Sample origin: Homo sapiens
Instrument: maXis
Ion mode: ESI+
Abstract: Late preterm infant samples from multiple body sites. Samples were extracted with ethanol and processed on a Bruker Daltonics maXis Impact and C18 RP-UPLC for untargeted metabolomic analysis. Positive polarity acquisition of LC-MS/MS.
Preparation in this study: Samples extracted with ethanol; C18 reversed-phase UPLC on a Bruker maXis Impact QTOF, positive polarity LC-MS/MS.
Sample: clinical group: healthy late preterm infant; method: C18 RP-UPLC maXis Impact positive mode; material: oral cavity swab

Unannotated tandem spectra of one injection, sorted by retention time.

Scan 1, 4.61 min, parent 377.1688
105.0364:22 145.0728:9 160.9937:10 179.0048:23 191.0627:10 197.0157:42 197.0868:24 206.0919:10 209.0712:11 215.0263:59 258.1064:100 277.0816:10 295.0905:49 313.1012:24

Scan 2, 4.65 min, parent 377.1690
105.0364:33 149.0607:16 160.9947:9 179.0047:33 191.0623:16 197.0146:47 197.0878:16 206.0914:12 209.0727:12 215.0261:77 258.1062:100 277.0775:9 295.0913:50 313.1004:38

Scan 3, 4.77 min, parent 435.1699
133.1037:2 135.0844:1 175.1143:8 176.1187:1 215.0246:1 235.1368:16 236.1376:2 317.1395:3 377.1627:9 378.1623:1 417.2699:1 433.2310:4 433.2638:5 435.1693:100

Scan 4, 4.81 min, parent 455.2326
125.0984:5 171.1039:3 189.1142:4 211.0979:17 227.1326:2 245.0747:2 245.1408:10 267.1255:20 268.1308:2 452.2797:2 453.2237:2 453.2541:2 453.2815:2 455.2325:100

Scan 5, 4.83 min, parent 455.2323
105.0359:3 125.1025:4 149.0632:3 171.1056:3 189.1142:4 211.0981:15 212.1019:2 245.1420:8 267.1233:23 268.1312:3 452.2380:2 452.2791:4 453.2868:5 455.2326:100

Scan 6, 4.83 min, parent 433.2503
97.1034:26 107.0875:12 125.0979:63 126.1031:8 143.1084:6 153.0941:10 171.1053:41 189.1152:47 227.1314:100 228.1346:8 245.1418:86 246.1467:11 397.2274:8 415.2400:9

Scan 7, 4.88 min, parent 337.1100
105.0369:6 109.0662:6 121.0659:5 145.1050:5 147.1188:5 149.0606:6 149.0991:6 178.9998:4 197.0157:7 215.0252:8 245.0746:6 335.1899:14 335.2266:8 337.1095:100

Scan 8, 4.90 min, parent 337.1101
81.0746:5 95.0891:6 105.0355:5 107.0869:6 109.1038:5 121.0657:5 123.0835:4 149.0624:7 178.1298:5 215.0256:9 245.0721:6 335.1881:20 335.2225:15 337.1106:100

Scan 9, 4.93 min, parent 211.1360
77.0411:6 81.0353:5 91.0569:6 95.0515:12 105.0363:100 106.0388:8 149.0621:47 150.0658:5

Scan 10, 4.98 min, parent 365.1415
123.0821:6 137.0992:7 163.0780:6 197.0176:8 215.0262:10 229.0786:13 243.0985:6 259.0878:6 267.0960:9 285.1061:15 363.1760:7 363.2203:12 363.2549:7 365.1416:100

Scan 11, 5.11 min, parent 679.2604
337.1100:57 338.1129:11 351.2207:5 353.1047:12 365.1412:100 365.1971:4 366.1442:29 367.2074:5

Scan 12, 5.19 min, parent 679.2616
337.1090:58 338.1106:10 353.1041:4 365.1406:100 366.1438:24 367.1475:4 367.2123:5 387.2090:5 677.3970:4

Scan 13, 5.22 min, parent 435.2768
125.0994:3 133.1004:2 135.0841:2 215.0282:3 227.1302:4 233.1180:2 245.1397:2 317.1782:3 351.1797:2 399.2454:2 417.2660:2 432.2635:4 433.2580:15 435.2762:100

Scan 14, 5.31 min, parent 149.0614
77.0406:22 78.0422:4 95.0516:26 96.0536:5 105.0370:100 106.0376:8 149.0620:22

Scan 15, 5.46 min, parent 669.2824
227.1432:13 337.1078:27 337.2418:14 351.2187:23 352.2194:17 353.2070:40 355.2477:25 371.2148:81 372.2197:15 489.2131:19 549.2344:34 609.2582:53 610.2598:19 669.2810:100

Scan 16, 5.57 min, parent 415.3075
95.0872:3 105.0384:5 121.0682:2 125.0989:2 137.0972:3 139.0751:2 145.1060:2 149.0619:5 149.0958:3 291.1281:3 389.2240:2 413.2899:11 415.3068:100

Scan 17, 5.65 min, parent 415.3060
105.0352:3 105.0719:3 121.1023:3 149.0627:4 215.0238:3 227.1287:6 247.0920:5 263.0824:3 353.1961:2 413.2045:3 413.2909:13 415.3059:100

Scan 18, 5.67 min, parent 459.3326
123.0813:2 133.1011:2 147.1180:2 149.0605:3 245.0676:2 251.1252:2 261.1100:2 263.0818:2 285.0693:2 385.1957:3 456.2645:2 457.2626:2 457.3176:17 459.3327:100

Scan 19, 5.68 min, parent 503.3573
109.1025:2 133.0967:2 149.0612:3 163.0768:2 261.1098:5 267.1581:2 381.1472:3 399.1546:4 417.1673:6 435.1694:3 500.1927:2 501.2958:11 501.3422:20 503.3600:100

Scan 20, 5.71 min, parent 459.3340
125.0968:3 145.1049:2 147.0819:3 151.1115:2 233.0773:2 245.0711:4 261.1096:3 263.0829:2 291.1264:2 369.2003:3 449.2835:2 457.2613:5 457.3180:24 459.3340:100

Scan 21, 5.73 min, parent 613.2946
125.0983:13 227.1302:29 245.0704:10 263.0817:17 301.0989:17 337.1071:12 425.1888:72 426.1905:15 453.1832:15 455.2183:9 471.1955:13 610.3412:10 611.3178:35 613.2949:100

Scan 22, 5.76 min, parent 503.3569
93.0683:3 133.0901:5 149.0612:4 151.1131:5 165.0928:4 167.1082:4 215.0240:3 261.1114:4 262.1191:4 317.1752:43 318.1786:6 501.2560:6 501.3434:41 503.3586:100

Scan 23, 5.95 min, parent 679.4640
335.2217:13 337.1064:45 338.1096:12 365.1380:100 365.1999:6 366.1404:18 367.2103:30 368.2173:7 677.3975:5 677.4511:9 679.4653:84

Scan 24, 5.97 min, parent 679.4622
337.1068:61 338.1093:12 365.1382:100 365.1953:7 365.2296:6 366.1408:18 367.2124:9 677.4492:5 679.4630:30

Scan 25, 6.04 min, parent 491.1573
105.0348:36 149.0605:60 150.0638:7 197.0124:6 215.0235:9 267.0557:6 285.0654:8 334.0982:100 335.1014:9 371.0817:12 389.0923:9 475.1093:27 476.1124:8

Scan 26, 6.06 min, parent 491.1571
105.0346:41 149.0603:65 150.0641:6 197.0129:6 215.0238:10 267.0547:6 285.0657:9 334.0981:100 335.1012:9 371.0817:12 389.0931:9 475.1090:27 476.1112:8

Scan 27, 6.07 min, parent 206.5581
77.0408:16 95.0500:24 105.0351:100 160.9924:19 168.9965:9 179.0023:39 197.0131:91

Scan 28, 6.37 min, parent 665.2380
337.1059:71 338.1084:15 351.1212:100 352.1247:19 371.2136:4

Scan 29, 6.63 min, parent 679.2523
337.1050:100 338.1078:21 365.1356:70 366.1400:15

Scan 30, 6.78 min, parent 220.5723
77.0413:17 95.0501:19 105.0346:100 106.0345:5 150.9842:21 151.9873:5 160.9921:16 163.0781:5 168.9944:10 179.0000:35 197.0125:86 215.0221:94 216.0228:10 219.0161:5

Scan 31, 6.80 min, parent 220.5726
77.0407:13 95.0500:13 105.0346:100 117.0016:4 150.9844:6 160.9914:16 163.0749:5 168.9947:8 179.0026:52 180.0010:5 197.0122:45 198.0132:7 215.0218:93 216.0274:9

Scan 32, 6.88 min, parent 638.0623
89.0606:20 121.0654:11 133.0859:38 144.0771:11 166.0910:11 177.1116:19 247.2061:19 291.2300:11 319.1941:16 337.2049:100 338.2073:21 355.2143:34 407.2027:11 635.4311:12

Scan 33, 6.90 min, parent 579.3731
89.0619:74 102.0703:26 121.0674:59 124.0832:24 133.0883:100 144.0796:29 165.0929:23 166.0926:20 177.1150:60 247.2090:47 291.2367:26 407.2106:41 451.2374:35 495.2622:24

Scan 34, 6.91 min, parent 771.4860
89.0625:10 121.0673:4 133.0884:19 144.0795:4 166.0933:4 177.1149:11 247.2094:11 291.2355:10 451.2380:4 768.4660:8 768.5283:7 768.9744:7 769.4860:6 771.4756:100

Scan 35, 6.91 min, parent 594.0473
89.0622:52 121.0662:39 124.0826:18 133.0880:73 144.0789:22 165.0933:22 177.1145:38 247.2087:41 291.2351:21 407.2110:25 451.2376:22 591.4183:100 592.3568:21 592.4194:42

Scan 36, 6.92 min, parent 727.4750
89.0638:54 102.0715:18 121.0688:26 124.0852:23 133.0903:100 144.0813:17 165.0960:19 177.1178:45 247.2124:55 291.2414:41 724.4512:40 724.5129:34 724.9574:34 725.4597:18

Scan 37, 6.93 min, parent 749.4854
89.0638:49 121.0688:22 124.0854:19 133.0904:100 144.0813:26 166.0955:23 177.1180:51 247.2131:54 291.2413:46 407.2159:17 451.2442:18 746.4647:47 746.9720:44 747.4746:25

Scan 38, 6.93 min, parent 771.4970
89.0638:9 121.0687:3 133.0904:17 144.0813:4 166.0957:5 177.1178:9 247.2135:9 291.2412:9 451.2458:4 768.4801:8 768.5397:5 768.9862:8 769.4929:5 771.4880:100

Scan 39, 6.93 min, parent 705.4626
89.0637:50 102.0716:19 121.0691:24 124.0853:19 133.0904:100 144.0824:20 166.0962:21 177.1180:48 247.2135:56 291.2408:42 365.1479:98 702.4364:53 702.9406:41 703.4453:22

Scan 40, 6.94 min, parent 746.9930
89.0637:54 121.0693:23 124.0849:16 133.0906:100 144.0822:28 165.0963:16 166.0955:23 177.1173:53 188.1086:14 221.1457:17 247.2135:56 291.2408:52 407.2162:15 451.2440:17

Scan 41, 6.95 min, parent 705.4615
89.0640:52 121.0696:27 124.0858:18 133.0911:100 144.0826:23 165.0969:19 166.0973:19 177.1187:48 247.2150:59 291.2423:42 365.1486:56 702.4404:62 702.9418:48 703.4457:25

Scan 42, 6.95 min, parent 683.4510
89.0643:48 102.0721:18 121.0696:32 124.0855:17 133.0911:100 144.0825:19 165.0973:21 177.1189:45 247.2145:52 291.2429:34 680.4265:68 680.4853:27 680.9278:45 681.4314:25

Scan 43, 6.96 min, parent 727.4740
89.0642:7 121.0688:4 133.0910:15 144.0826:4 165.0963:3 166.0965:3 177.1182:7 247.2146:8 291.2422:7 724.4543:9 724.5131:3 724.9560:7 725.4635:4 727.4633:100

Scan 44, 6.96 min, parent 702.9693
89.0639:57 121.0696:29 124.0863:18 133.0907:100 144.0823:25 147.0861:16 165.0968:24 166.0972:23 177.1186:51 247.2142:64 291.2427:50 365.1497:31 407.2180:19 451.2469:18

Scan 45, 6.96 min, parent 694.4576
89.0642:64 121.0697:22 133.0907:100 144.0830:37 165.0973:20 166.0965:24 177.1189:58 221.1461:19 247.2144:66 291.2439:52 407.2187:33 451.2475:35 495.2722:28 691.4238:24

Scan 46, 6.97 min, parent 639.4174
89.0642:72 121.0689:46 124.0855:21 133.0905:100 147.0862:20 165.0973:22 177.1183:50 247.2145:62 291.2428:32 451.2467:18 636.3985:91 636.4604:23 636.8998:59 637.4008:33

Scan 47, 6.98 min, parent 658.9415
89.0641:58 121.0696:42 133.0910:100 144.0822:24 147.0860:20 165.0971:21 166.0965:22 177.1185:46 247.2145:62 291.2423:43 365.1487:15 407.2162:20 451.2460:20 495.2750:21

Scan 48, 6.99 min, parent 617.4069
89.0641:45 121.0693:39 124.0852:18 133.0912:74 147.0857:17 165.0969:18 166.0956:18 177.1186:38 247.2145:52 291.2418:28 540.0258:33 614.3842:100 614.8869:56 615.3876:30

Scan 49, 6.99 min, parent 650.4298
89.0641:41 121.0696:25 133.0907:69 144.0831:19 177.1183:30 184.0794:21 247.2150:41 291.2426:31 337.1174:100 338.1192:16 407.2189:23 451.2480:22 495.2748:16 647.4050:20

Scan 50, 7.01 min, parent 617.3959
89.0633:5 121.0687:4 133.0905:10 144.0822:3 177.1179:4 247.2141:5 291.2411:3 319.2341:16 320.2387:3 540.0221:7 614.3820:11 614.8845:8 615.3832:3 617.3909:100

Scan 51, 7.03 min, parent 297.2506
67.0587:11 81.0737:26 93.0732:11 95.0889:38 107.0891:9 109.1047:22 121.1039:7 135.1203:17 137.1367:9 153.1324:7 155.1481:25 169.1275:100 170.1305:10 251.2433:7

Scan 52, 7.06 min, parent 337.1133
105.0364:15 133.1044:7 161.1329:6 163.0790:8 173.1423:5 183.1421:10 217.0788:5 259.0917:5 335.1977:10 337.1136:100

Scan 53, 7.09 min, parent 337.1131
83.0893:5 93.0733:5 105.0373:6 135.1218:6 153.1296:7 183.1431:6 227.1135:5 273.1085:5 335.1971:28 337.1137:100

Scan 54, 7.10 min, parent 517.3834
89.0632:2 121.0686:1 124.0847:1 133.0898:1 177.1172:1 515.3304:2 517.3847:100

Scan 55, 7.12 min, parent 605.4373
89.0628:3 133.0895:5 144.0808:1 166.0925:1 177.1169:3 319.2319:2 365.1459:2 427.3691:1 602.2245:5 602.3832:4 602.8772:2 603.2295:3 603.3865:4 605.4390:100

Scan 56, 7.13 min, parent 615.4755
89.0629:5 133.0889:16 177.1162:8 319.2323:100 320.2362:22

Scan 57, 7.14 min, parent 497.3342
85.1040:2 89.0631:11 102.0718:3 133.0892:10 144.0798:2 177.1172:3 221.1431:2 241.2224:10 242.2234:2 277.1023:2 494.3242:17 494.8238:16 495.3266:11 497.3335:100

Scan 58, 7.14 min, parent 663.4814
89.0634:1 133.0895:2 177.1148:1 184.0776:5 247.2105:1 291.2406:1 319.2308:1 365.1458:11 366.1494:2 661.4200:6 661.4667:16 661.9171:4 663.4836:100

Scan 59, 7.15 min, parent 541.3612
85.1045:2 87.0476:1 89.0630:5 133.0897:10 144.0823:1 166.0933:1 177.1168:2 241.2233:9 242.2262:3 538.3519:11 538.8550:8 539.3540:5 539.6607:2 541.3612:100

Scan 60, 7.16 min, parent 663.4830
89.0629:1 133.0886:1 184.0786:1 365.1449:7 366.1501:1 661.4675:11 661.9164:1 663.4835:100

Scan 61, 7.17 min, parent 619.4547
133.0894:1 319.2329:4 320.2366:4 331.9620:1 393.9817:2 413.9852:1 415.9858:1 455.9972:2 476.0063:2 478.0007:4 540.0200:11 558.0316:4 617.4401:12 619.4562:100

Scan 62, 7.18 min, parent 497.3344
85.1050:3 89.0628:8 133.0894:9 144.0829:1 177.1160:5 233.0771:2 241.2220:5 251.0852:1 277.0983:1 472.3151:2 494.3244:23 494.8270:17 495.3281:7 497.3334:100

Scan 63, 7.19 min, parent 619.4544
319.2323:1 320.2356:1 331.9606:1 393.9796:2 413.9860:1 415.9814:1 455.9969:1 476.0046:2 478.0010:3 540.0197:8 541.0240:1 558.0322:3 617.4390:10 619.4548:100

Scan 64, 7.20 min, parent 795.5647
133.0900:1 793.5485:2 795.5641:100

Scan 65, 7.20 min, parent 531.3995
89.0641:1 133.0894:1 529.3837:11 531.3998:100

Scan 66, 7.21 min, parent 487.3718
89.0631:1 133.0906:1 289.1709:1 485.3569:12 487.3727:100

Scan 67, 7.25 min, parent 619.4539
476.0056:1 478.0012:1 540.0188:2 558.0294:1 617.4375:2 619.4543:100

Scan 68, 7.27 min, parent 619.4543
478.0000:1 540.0193:2 558.0308:1 617.4381:1 619.4545:100

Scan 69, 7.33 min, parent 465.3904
71.0896:12 85.1045:26 89.0627:71 113.1343:4 133.0894:100 134.0923:6 177.1170:37 195.1287:7 239.1548:6 283.1823:17 289.1698:6 333.1960:10

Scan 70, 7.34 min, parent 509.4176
71.0892:13 85.1051:19 89.0629:80 90.0664:6 111.1196:6 127.1508:5 133.0893:100 134.0918:7 177.1164:41 221.1423:6 274.1870:6 283.1817:7 289.1672:6 327.2114:11

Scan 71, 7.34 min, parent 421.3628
71.0899:17 85.1042:35 89.0630:100 97.1040:5 107.0719:6 133.0896:91 151.1000:13 177.1158:23 180.9937:8 195.1286:9 239.1556:36 240.1570:6 252.1700:5 274.1829:5

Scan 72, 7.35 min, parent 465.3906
71.0899:12 85.1039:22 87.0483:5 89.0632:100 99.1201:7 111.1212:5 133.0893:85 177.1158:33 195.1277:6 239.1552:5 252.1738:5 283.1820:14 289.1713:7 333.1973:5

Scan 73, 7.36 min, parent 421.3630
71.0891:24 85.1045:37 89.0626:100 90.0686:5 133.0895:93 134.0903:12 151.0992:8 177.1152:22 180.9945:7 195.1268:10 239.1553:36 252.1723:7 274.1873:6 289.1701:6

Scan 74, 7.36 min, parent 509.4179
71.0889:12 85.1045:21 89.0631:90 90.0664:8 113.1356:8 117.0946:6 133.0893:100 134.0911:6 177.1166:39 239.1523:5 274.1874:6 283.1800:6 327.2063:9 465.3927:6

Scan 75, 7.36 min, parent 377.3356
71.0887:24 85.1042:45 89.0629:100 99.1209:9 127.1506:6 133.0891:58 151.1005:16 177.1148:10 195.1270:52 230.1609:5

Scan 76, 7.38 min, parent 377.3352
71.0891:26 85.1048:37 89.0629:100 107.0748:8 133.0893:57 134.0949:6 149.0615:6 151.0996:8 177.1169:7 195.1275:31

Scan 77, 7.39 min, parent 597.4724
71.0893:6 85.1047:15 89.0630:74 113.1347:6 117.0928:5 127.1515:9 133.0891:100 134.0931:8 177.1164:46 183.2155:10 221.1442:6 362.2409:9 384.2549:5 415.2655:6

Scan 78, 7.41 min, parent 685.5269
85.1044:14 87.0476:5 89.0628:59 113.1358:7 117.0941:9 127.1514:7 133.0892:100 134.0929:6 177.1163:48 183.2149:14 221.1432:10 271.2696:6 315.2974:6 362.2406:6

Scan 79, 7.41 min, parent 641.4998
85.1049:13 87.0478:6 89.0630:71 113.1355:7 117.0939:7 127.1513:7 133.0891:100 134.0926:7 177.1165:43 183.2147:14 221.1435:8 325.2057:14 337.1134:11 340.2286:5

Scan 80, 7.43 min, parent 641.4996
71.0896:6 85.1051:17 89.0632:68 99.1202:6 113.1356:6 117.0946:7 127.1517:6 133.0895:100 134.0926:7 177.1164:41 183.2154:13 221.1423:6 325.2061:14 337.1140:10

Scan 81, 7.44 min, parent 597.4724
71.0888:7 85.1046:15 89.0629:67 99.1202:6 113.1353:7 117.0942:7 127.1515:9 133.0892:100 134.0919:6 177.1163:45 183.2148:12 221.1437:8 318.2140:6 362.2419:6

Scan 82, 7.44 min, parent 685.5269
85.1048:12 89.0632:61 113.1356:6 117.0944:9 127.1508:6 131.0737:6 133.0893:100 134.0928:7 177.1166:45 178.1204:6 183.2154:16 221.1446:6 227.2420:6 362.2421:6

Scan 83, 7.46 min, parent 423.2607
134.9874:11 152.9983:44 162.9828:33 180.9938:100 181.9969:4 199.0045:15 237.0577:5

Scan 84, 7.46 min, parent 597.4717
71.0892:6 85.1040:14 87.0472:5 89.0629:76 113.1362:5 117.0940:6 127.1516:6 133.0892:100 134.0925:8 177.1159:46 183.2155:15 221.1435:6 384.2545:15 415.2638:6

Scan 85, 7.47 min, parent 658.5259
85.1047:10 89.0631:62 127.1509:7 133.0892:100 177.1161:53 183.2151:21 221.1430:11 271.2701:9 315.2964:8 450.2978:12 459.2911:9 641.5002:20 642.5034:7 658.5257:26

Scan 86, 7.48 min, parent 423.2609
134.9876:12 152.9984:46 162.9829:34 180.9938:100 181.9973:5 199.0046:15 237.0577:4

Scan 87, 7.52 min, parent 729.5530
85.1049:12 87.0476:8 89.0630:59 117.0941:9 131.0747:5 133.0892:100 134.0917:8 177.1157:41 178.1197:5 183.2153:23 221.1451:9 271.2702:8 315.2974:6 695.4219:6

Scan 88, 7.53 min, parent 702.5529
85.1050:9 89.0631:53 113.1356:7 133.0891:100 177.1161:49 183.2148:20 221.1436:13 227.2418:7 271.2698:11 315.2942:7 503.3181:7 685.5260:21 686.5297:7 702.5557:36

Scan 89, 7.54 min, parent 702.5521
85.1042:8 89.0627:49 117.0948:7 127.1506:8 133.0890:100 177.1156:53 183.2152:20 221.1432:12 271.2691:10 315.2989:8 503.3170:10 685.5245:21 686.5263:8 702.5524:33

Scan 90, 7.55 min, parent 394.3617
71.0889:21 85.1048:27 89.0624:85 107.0733:8 133.0891:100 151.1000:30 157.1041:7 159.1202:10 177.1154:22 195.1269:67 196.1310:8 230.1609:19 377.3353:20 378.3348:8

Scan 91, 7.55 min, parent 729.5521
85.1047:7 89.0629:57 99.1196:8 117.0941:8 131.0742:5 133.0890:100 177.1154:40 183.2142:16 221.1433:7 271.2708:7 315.2957:7 547.3430:6 663.4756:7 695.4194:8
